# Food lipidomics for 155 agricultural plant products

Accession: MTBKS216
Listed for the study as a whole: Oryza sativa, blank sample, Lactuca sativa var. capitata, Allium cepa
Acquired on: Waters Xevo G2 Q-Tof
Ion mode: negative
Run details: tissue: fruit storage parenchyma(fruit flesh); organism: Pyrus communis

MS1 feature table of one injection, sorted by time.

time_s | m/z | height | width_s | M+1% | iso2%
852 | 219.849 | 5.1e2 | 3 | - | -
852 | 263.886 | 1.6e2 | 2 | - | -
852 | 168.992 | 1.3e2 | 3 | - | -
853 | 137.006 | 1.8e2 | 2 | - | -
853 | 261.891 | 1.5e2 | 6 | - | -
853 | 107.025 | 3.4e2 | 2 | - | -
853 | 169.876 | 1.2e2 | 2 | - | -
853 | 322.716 | 3.7e2 | 2 | - | -
854 | 182.920 | 2.0e2 | 3 | - | -
854 | 100.934 | 1.4e2 | 4 | - | -
854 | 223.842 | 2.2e2 | 2 | - | -
854 | 320.719 | 3.8e2 | 2 | - | -
854 | 160.846 | 1.8e2 | 2 | - | -
854 | 255.826 | 1.6e2 | 5 | - | -
854 | 174.956 | 1.5e2 | 3 | - | -
854 | 148.049 | 2.0e2 | 2 | - | -
855 | 210.945 | 3.5e2 | 3 | - | -
855 | 341.044 | 2.2e2 | 3 | - | -
855 | 180.921 | 2.5e2 | 2 | - | -
855 | 136.864 | 1.5e2 | 3 | - | -
855 | 303.942 | 1.8e2 | 2 | - | -
856 | 189.865 | 1.9e2 | 3 | - | -
856 | 141.870 | 1.2e2 | 5 | - | -
856 | 123.056 | 1.1e2 | 3 | - | -
856 | 109.040 | 4.1e2 | 4 | - | -
856 | 195.812 | 2.8e2 | 4 | - | -
856 | 341.048 | 2.0e2 | 1 | - | -
857 | 134.036 | 2.3e2 | 2 | - | -
857 | 163.904 | 2.0e2 | 2 | - | -
857 | 134.865 | 4.7e2 | 9 | - | -
857 | 160.842 | 2.8e2 | 5 | - | -
857 | 199.806 | 2.4e2 | 2 | - | -
857 | 133.013 | 1.5e2 | 2 | - | -
858 | 210.949 | 4.8e2 | 5 | - | -
858 | 320.712 | 4.0e2 | 4 | - | -
858 | 197.810 | 4.3e2 | 2 | - | -
858 | 144.881 | 2.8e2 | 4 | - | -
858 | 206.976 | 3.5e2 | 4 | - | -
859 | 324.716 | 3.0e2 | 2 | - | -
859 | 322.717 | 3.1e2 | 5 | - | -
859 | 115.001 | 2.0e2 | 1 | - | -
859 | 125.874 | 1.4e2 | 2 | - | -
859 | 184.952 | 1.3e2 | 3 | - | -
860 | 168.888 | 3.1e2 | 2 | - | -
860 | 180.927 | 3.2e2 | 2 | - | -
860 | 160.845 | 2.6e2 | 3 | - | -
860 | 255.822 | 2.2e2 | 4 | - | -
860 | 182.922 | 1.2e2 | 2 | - | -
861 | 206.969 | 2.5e2 | 1 | - | -
861 | 100.935 | 2.5e2 | 1 | - | -
861 | 136.863 | 1.6e2 | 3 | - | -
861 | 261.894 | 1.6e2 | 2 | - | -
861 | 278.741 | 1.5e2 | 3 | - | -
861 | 322.708 | 3.7e2 | 2 | - | -
861 | 189.860 | 1.5e2 | 4 | - | -
861 | 178.978 | 1.4e2 | 2 | - | -
862 | 210.954 | 4.5e2 | 3 | - | -
862 | 132.866 | 3.9e2 | 2 | - | -
862 | 160.840 | 2.6e2 | 2 | - | -
862 | 276.745 | 1.5e2 | 3 | - | -
862 | 187.858 | 3.3e2 | 2 | - | -
862 | 182.842 | 2.6e2 | 2 | - | -
862 | 303.938 | 2.3e2 | 1 | - | -
862 | 141.871 | 1.4e2 | 1 | - | -
863 | 320.715 | 1.9e2 | 2 | - | -
863 | 162.842 | 1.7e2 | 6 | - | -
863 | 199.807 | 2.0e2 | 4 | - | -
863 | 107.022 | 2.5e2 | 2 | - | -
864 | 143.866 | 1.4e2 | 2 | - | -
864 | 141.867 | 1.8e2 | 4 | - | -
864 | 245.896 | 1.4e2 | 1 | - | -
864 | 210.948 | 4.9e2 | 2 | - | -
864 | 206.966 | 3.4e2 | 1 | - | -
864 | 134.867 | 2.9e2 | 3 | - | -
864 | 320.719 | 4.0e2 | 2 | - | -
864 | 146.962 | 3.4e2 | 2 | - | -
864 | 121.043 | 1.9e2 | 1 | - | -
865 | 255.827 | 2.5e2 | 2 | - | -
865 | 178.979 | 2.4e2 | 4 | - | -
865 | 123.057 | 2.1e2 | 2 | - | -
865 | 137.013 | 2.5e2 | 1 | - | -
865 | 132.868 | 2.4e2 | 5 | - | -
865 | 134.037 | 1.9e2 | 2 | - | -
865 | 130.041 | 1.7e2 | 3 | - | -
865 | 257.814 | 1.2e2 | 1 | - | -
865 | 180.922 | 3.8e2 | 2 | - | -
865 | 243.902 | 1.5e2 | 1 | - | -
866 | 182.921 | 1.5e2 | 4 | - | -
866 | 257.824 | 2.1e2 | 4 | - | -
866 | 170.885 | 1.5e2 | 2 | - | -
867 | 197.815 | 1.9e2 | 2 | - | -
867 | 123.056 | 1.2e2 | 2 | - | -
867 | 221.839 | 3.2e2 | 2 | - | -
867 | 195.813 | 3.1e2 | 3 | - | -
867 | 206.969 | 1.5e2 | 2 | - | -
867 | 144.885 | 2.8e2 | 2 | - | -
867 | 133.012 | 1.5e2 | 2 | - | -
868 | 187.863 | 3.2e2 | 2 | - | -
869 | 214.881 | 1.4e2 | 2 | - | -
